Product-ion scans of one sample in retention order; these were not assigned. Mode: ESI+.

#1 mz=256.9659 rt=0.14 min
m/z          相対強度
98.9794      2
127.0858     5
131.0831     15
156.0691     3
161.1052     2
164.0787     5
173.1283     42
179.1062     17
215.1357     5
218.1159     6
235.1243     2
235.1692     100
235.2124     3
240.1493     3

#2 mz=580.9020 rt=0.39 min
m/z          相対強度
136.9400     55
218.9428     73
286.8004     54
292.8751     91
300.9450     100
308.8497     69
316.9201     58
318.9177     51
464.7863     67
482.7518     87
482.9305     52
562.7637     50
562.9278     64
580.8999     88

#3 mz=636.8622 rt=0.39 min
m/z          相対強度
286.8022     35
292.8765     100
300.9469     41
308.8489     43
310.8483     33
316.9186     37
318.9203     36
464.7836     33
482.7567     49
538.7188     47
538.8841     36
580.7346     48
580.9033     47
636.8627     62

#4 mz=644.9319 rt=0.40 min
m/z          相対強度
136.9408     21
218.9427     20
268.8297     24
292.8743     100
300.9453     27
308.8493     23
316.9195     25
448.8069     28
464.7835     25
480.9267     21
538.7214     24
546.7832     58
636.8675     23
644.9330     27

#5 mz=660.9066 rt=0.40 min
m/z          相対強度
136.9401     42
218.9415     56
234.9153     43
292.8746     84
294.8716     48
300.9445     66
316.9189     70
464.7794     75
480.9246     65
556.8553     39
562.7556     87
562.9196     100
654.8325     47
660.9050     87

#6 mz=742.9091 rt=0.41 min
m/z          相対強度
218.9424     47
234.9148     44
292.8768     42
300.9451     63
308.8484     32
316.9198     97
398.9214     30
480.9236     62
496.9009     48
562.7618     34
562.9306     33
578.8997     100
676.8790     65
742.9003     29

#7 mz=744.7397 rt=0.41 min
m/z          相対強度
234.9167     45
292.8759     100
294.8738     41
300.9477     51
316.9211     77
464.7853     40
480.9277     63
546.7833     41
562.7654     43
562.9282     44
578.9006     80
676.8811     60
742.7431     56
744.7411     92

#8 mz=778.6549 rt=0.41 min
m/z          相対強度
292.8764     100
294.8746     75
300.9451     40
308.8531     48
316.9188     64
332.8928     40
398.9278     38
466.7780     47
564.7582     43
578.9014     81
646.7702     52
676.8799     55
742.7489     42
744.7313     84

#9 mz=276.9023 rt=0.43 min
m/z          相対強度
96.9268      3
112.8966     49
136.9402     46
138.9385     100
157.0463     3
218.9428     56
218.9828     8
221.1290     2
236.9140     15
236.9327     3
237.0890     14
237.1111     8
237.1398     2
276.9039     11

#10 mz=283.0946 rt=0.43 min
m/z          相対強度
136.9397     11
138.9379     33
157.0480     6
209.0624     9
218.9427     37
218.9803     9
236.9190     23
237.0860     11
237.1466     8
276.9010     9
277.0820     40
277.1018     13
277.1496     9
283.0935     100

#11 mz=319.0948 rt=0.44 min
m/z          相対強度
136.9409     10
138.9387     17
218.9432     11
220.9417     7
236.9160     4
283.0959     2
283.1313     1
295.0164     7
295.0992     1
295.1298     1
300.9461     6
301.1031     2
301.1407     9
319.0955     100

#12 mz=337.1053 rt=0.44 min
m/z          相対強度
136.9406     8
138.9379     18
218.9452     4
234.9166     10
236.9160     36
238.9145     5
301.1432     6
318.9218     8
319.0941     100
334.8931     11
335.0905     5
335.1290     4
335.1477     4
337.1056     80

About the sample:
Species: Mus musculus
Sex: female
Method: QTOF positive mode
Genotype: ABCA1/ABCG1 double knockout, macrophage specific (LysM Cre)
Time: 1 year old
Material: retinal tissue
Project: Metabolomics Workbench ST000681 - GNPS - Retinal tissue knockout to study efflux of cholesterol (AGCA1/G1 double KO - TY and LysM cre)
